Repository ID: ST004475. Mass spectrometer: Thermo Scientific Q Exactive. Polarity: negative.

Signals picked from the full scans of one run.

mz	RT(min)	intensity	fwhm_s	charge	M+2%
158.911	5.03	3.2e4	18	-	-
114.936	5.04	1.9e5	4	-	-
461.149	5.06	2.9e4	22	-	-
184.919	5.08	8.4e4	65	-	-
203.930	5.08	3.1e4	37	-	-
261.067	5.09	7.2e4	30	-	-
299.069	5.09	4.4e4	27	-	-
294.179	5.09	3.1e4	5	-	-
132.992	5.09	3.0e4	40	-	-
112.923	5.09	3.0e4	46	-	-
171.958	5.10	2.2e5	66	-	-
182.922	5.10	1.6e5	8	-	-
148.906	5.10	1.4e5	36	-	-
113.989	5.10	2.9e4	46	-	-
213.150	5.11	6.9e4	177	-	-
285.002	5.11	4.2e4	14	-	-
249.069	5.11	3.8e4	28	-	-
180.034	5.11	3.7e4	21	-	-
164.928	5.11	2.8e4	4	-	-
173.956	5.12	9.1e4	65	-	-
377.130	5.12	9.1e4	19	-	-
104.035	5.12	3.3e4	17	-	-
131.045	5.13	9.1e4	25	-	-
247.102	5.13	7.7e4	24	-	-
409.104	5.13	5.6e4	25	-	-
349.082	5.13	3.9e4	28	-	-
317.118	5.13	3.2e4	15	-	-
102.046	5.13	2.8e4	15	-	-
184.995	5.14	1.1e5	10	-	-
117.929	5.14	4.8e4	34	-	-
183.069	5.14	4.7e4	22	-	-
87.027	5.14	4.5e4	28	-	-
152.047	5.14	4.4e4	30	-	-
207.058	5.14	3.6e4	30	-	-
292.079	5.14	3.6e4	27	-	-
231.124	5.14	2.9e4	25	-	-
565.229	5.15	2.9e5	15	-	-
158.939	5.15	2.5e5	61	-	-
179.056	5.15	1.4e5	27	-	-
373.126	5.15	1.3e5	13	-	-
475.133	5.15	7.7e4	21	-	-
564.233	5.15	6.8e4	13	-	-
117.038	5.15	6.4e4	24	-	-
370.156	5.15	3.8e4	25	-	-
372.129	5.15	3.3e4	12	-	-
215.092	5.16	2.0e5	87	-	-
242.176	5.16	2.0e5	7	1	-
138.860	5.16	1.5e5	27	-	-
159.939	5.16	9.3e4	54	-	-
147.030	5.16	8.7e4	25	-	-
83.049	5.16	7.2e4	25	-	-
223.798	5.16	6.0e4	25	-	-
212.835	5.16	4.5e4	24	-	-
379.382	5.16	4.2e4	13	-	-
158.910	5.16	3.4e4	15	-	-
315.181	5.16	3.1e4	25	-	-
229.066	5.16	3.0e4	16	-	-
144.012	5.16	2.9e4	12	-	-
74.044	5.16	2.9e4	24	-	-
154.062	5.17	2.6e5	27	-	-
220.050	5.17	1.9e5	11	-	-
244.094	5.17	1.8e5	25	-	-
250.076	5.17	1.3e5	30	-	-
377.146	5.17	1.1e5	10	-	-
210.076	5.17	8.0e4	26	-	-
156.027	5.17	7.4e4	31	-	-
222.047	5.17	7.3e4	9	-	-
195.077	5.17	6.6e4	7	-	-
274.068	5.17	6.3e4	28	-	-
166.062	5.17	5.9e4	27	-	-
197.808	5.17	5.1e4	11	-	-
405.142	5.17	4.1e4	12	-	-
271.119	5.17	4.1e4	14	-	-
352.046	5.17	4.1e4	25	-	-
173.118	5.17	3.8e4	34	-	-
162.839	5.17	3.6e4	5	-	-
160.842	5.17	3.6e4	6	-	-
144.992	5.17	3.2e4	67	-	-
391.197	5.17	3.2e4	36	-	-
199.805	5.17	3.1e4	6	-	-
132.013	5.17	3.1e4	23	-	-
247.068	5.18	2.9e5	30	-	-
289.050	5.18	1.6e5	28	-	-
381.150	5.18	1.2e5	13	-	-
242.052	5.18	1.0e5	29	-	-
219.037	5.18	5.4e4	8	-	-
191.093	5.18	5.2e4	27	-	-
125.855	5.18	4.7e4	21	-	-
307.140	5.18	4.6e4	18	-	-
122.045	5.18	4.4e4	19	-	-
134.036	5.18	4.3e4	36	-	-
231.082	5.18	4.2e4	25	-	-
288.054	5.18	3.9e4	30	-	-
378.909	5.18	3.9e4	14	-	-
169.051	5.18	3.8e4	40	-	-
392.141	5.18	3.8e4	17	-	-
195.811	5.18	3.8e4	6	-	-
92.006	5.18	3.7e4	25	-	-
186.077	5.18	3.7e4	37	-	-
130.040	5.18	3.3e4	22	-	-
177.040	5.18	3.2e4	24	-	-
80.917	5.18	3.0e4	5	-	-
260.122	5.18	2.9e4	43	-	-
85.974	5.18	2.8e4	23	-	-
145.014	5.19	1.4e5	21	-	-
100.031	5.19	1.1e5	24	-	-
91.031	5.19	5.2e4	21	-	-
148.052	5.19	4.0e4	24	-	-
145.030	5.19	3.2e4	27	-	-
144.075	5.19	3.1e4	5	-	-
144.030	5.19	3.1e4	27	-	-
119.947	5.19	3.1e4	6	-	-
211.073	5.20	3.3e5	28	-	-
136.862	5.20	1.9e5	52	-	-
75.000	5.20	1.0e5	25	-	-
116.035	5.20	1.0e5	29	-	-
125.018	5.20	3.9e4	15	-	-
393.142	5.20	3.1e4	24	-	-
218.103	5.20	2.9e4	21	-	-
89.043	5.21	2.3e5	25	-	-
187.080	5.21	1.4e5	24	-	-
88.004	5.21	1.2e5	28	-	-
175.061	5.21	1.2e5	33	-	-
113.025	5.21	1.2e5	88	-	-
267.079	5.21	9.4e4	26	-	-
133.014	5.21	6.5e4	25	-	-
215.033	5.21	5.3e4	10	-	-
225.027	5.21	4.0e4	35	-	-
121.072	5.21	3.8e4	33	-	-
199.009	5.21	3.5e4	7	-	-
130.135	5.21	3.4e4	25	-	-
216.096	5.21	3.1e4	12	-	-
87.003	5.21	3.0e4	21	-	-
171.103	5.22	2.6e5	193	-	-
246.101	5.22	8.8e4	25	-	-
72.993	5.22	6.4e4	44	-	-
331.097	5.22	5.5e4	19	-	-
257.139	5.22	5.2e4	18	-	-
192.958	5.22	4.7e4	9	-	-
140.998	5.22	3.4e4	25	-	-
227.129	5.22	3.0e4	34	-	-
376.134	5.22	3.0e4	19	-	-
365.181	5.22	2.8e4	10	-	-
118.970	5.23	1.4e5	12	-	-
217.108	5.23	8.0e4	4	-	-
387.026	5.23	4.6e4	39	-	-
100.023	5.23	4.0e4	20	-	-
215.129	5.23	3.7e4	23	-	-
205.051	5.23	3.7e4	27	-	-
76.039	5.23	3.4e4	24	-	-
160.061	5.23	3.2e4	23	-	-
165.019	5.23	2.9e4	8	-	-
375.202	5.23	2.8e4	2	-	-
114.936	5.24	3.2e5	13	-	-
234.976	5.24	2.6e5	50	-	-
327.100	5.24	2.1e5	28	-	-
179.038	5.24	2.1e5	24	-	-
143.023	5.24	1.7e5	33	-	-
195.051	5.24	1.5e5	25	-	-
243.082	5.24	7.5e4	25	-	-
83.001	5.24	6.9e4	4	-	-
123.858	5.24	5.9e4	7	-	-
83.049	5.24	5.8e4	23	-	-
247.948	5.24	5.8e4	4	-	-
125.855	5.24	4.3e4	4	-	-
193.062	5.24	3.9e4	21	-	-
120.987	5.24	3.9e4	12	-	-
197.040	5.24	3.3e4	24	-	-
185.046	5.24	3.2e4	32	-	-
134.816	5.24	3.1e4	4	-	-
216.099	5.24	2.9e4	11	-	-
186.085	5.24	2.8e4	11	-	-
183.061	5.25	1.2e5	28	-	-
212.068	5.25	7.6e4	27	-	-
267.999	5.25	4.9e4	24	-	-
84.022	5.25	3.9e4	30	-	-
162.020	5.25	3.2e4	15	-	-
73.020	5.25	3.1e4	25	-	-
166.984	5.25	2.9e4	27	-	-
236.971	5.26	9.3e4	33	-	-
184.996	5.26	9.1e4	4	-	-
214.833	5.26	4.1e4	24	-	-
248.973	5.26	3.1e4	62	-	-
186.113	5.26	3.1e4	24	-	-
137.905	5.28	5.0e4	23	-	-
83.001	5.29	7.8e4	20	-	-
123.858	5.29	6.5e4	21	-	-
232.975	5.29	6.2e4	51	-	-
141.070	5.30	3.1e5	5	-	-
92.975	5.30	2.5e5	94	-	-
116.935	5.30	1.5e5	30	-	-
80.917	5.30	3.7e4	15	-	-
103.004	5.31	3.3e5	25	-	-
114.936	5.31	3.1e5	9	-	-
217.108	5.31	7.3e4	11	-	-
127.015	5.31	2.9e4	21	-	-
102.056	5.32	6.0e4	24	-	-
77.015	5.32	4.6e4	32	-	-
83.050	5.32	3.2e4	20	-	-
245.103	5.35	8.6e4	14	-	-
